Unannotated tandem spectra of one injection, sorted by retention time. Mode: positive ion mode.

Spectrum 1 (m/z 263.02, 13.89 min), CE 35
87.75; 4
129.03; 5
129.86; 11
147.94; 10
172.07; 6
184.92; 3
197.27; 6
199.19; 5
213.01; 11
214.77; 14
216.33; 7
217.08; 30
227.22; 13
227.92; 8
233.90; 9
238.19; 3
244.11; 29
245.12; 100
246.06; 13
253.80; 27
254.78; 15
256.90; 4

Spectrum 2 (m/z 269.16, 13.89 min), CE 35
109.95; 6
155.97; 42
207.18; 3
223.12; 5
234.17; 4
251.09; 100

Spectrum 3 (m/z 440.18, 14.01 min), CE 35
213.30; 8
244.00; 16
251.13; 10
255.38; 8
275.09; 15
293.27; 15
304.93; 13
310.94; 12
312.20; 8
320.11; 26
336.03; 9
356.23; 12
367.14; 10
383.06; 10
386.24; 11
404.28; 17
413.77; 9
422.24; 100
423.37; 31
427.92; 8
431.43; 35
432.20; 9

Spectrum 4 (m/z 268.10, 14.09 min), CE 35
135.89; 100

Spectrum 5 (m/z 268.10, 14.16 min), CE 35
135.90; 100

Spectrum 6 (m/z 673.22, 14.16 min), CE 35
339.10; 66
340.39; 15
357.25; 15
375.10; 24
428.19; 88
487.25; 15
511.21; 20
519.39; 15
527.23; 23
538.40; 45
541.45; 27
544.10; 21
568.46; 19
569.16; 20
569.81; 51
575.07; 23
598.66; 22
636.91; 23
654.13; 21
655.32; 100
656.48; 18
664.93; 15

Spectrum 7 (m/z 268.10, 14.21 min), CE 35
135.88; 100

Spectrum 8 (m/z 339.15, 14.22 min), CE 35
159.99; 77
161.03; 100
174.90; 2
176.92; 44
178.00; 73
188.94; 2
202.07; 4
203.03; 3
219.08; 2
220.11; 2
241.09; 2
251.21; 4
278.03; 2
286.97; 3
293.05; 4
304.19; 4
305.17; 3
322.13; 17
323.24; 88

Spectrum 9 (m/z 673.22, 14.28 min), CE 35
201.12; 18
285.43; 17
322.06; 26
373.31; 22
381.27; 28
428.22; 90
455.82; 14
481.12; 51
495.90; 27
502.90; 15
511.21; 14
515.86; 42
540.39; 27
544.26; 50
553.34; 15
555.09; 14
575.03; 100
578.71; 16
623.88; 19
655.17; 79
656.30; 32
663.72; 26

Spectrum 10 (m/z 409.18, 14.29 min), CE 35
247.14; 2
273.98; 11
291.83; 3
318.85; 3
325.17; 30
355.14; 4
373.15; 74
391.09; 100
392.21; 3
400.16; 3

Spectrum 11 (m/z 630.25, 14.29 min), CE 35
203.44; 7
271.93; 5
292.02; 7
310.01; 17
322.03; 5
339.26; 100
343.43; 5
353.12; 9
372.08; 4
451.18; 7
452.27; 5
466.63; 5
468.48; 9
497.47; 6
504.31; 9
524.25; 8
541.58; 5
585.99; 5
592.43; 7
611.31; 7
612.42; 31
613.59; 15

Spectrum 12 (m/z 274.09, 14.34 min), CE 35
129.90; 8
226.01; 30
237.99; 91
256.04; 100
257.18; 2
265.23; 3

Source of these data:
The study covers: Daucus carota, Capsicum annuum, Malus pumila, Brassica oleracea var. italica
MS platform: LTQ-FT (Thermo Fisher Scientific)
Sample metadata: organism: Capsicum annuum; isolate: KDRI2022_SE62_KP009; tissue: fruit
Project: LC-MS analysis of 15 vegetables and fruits
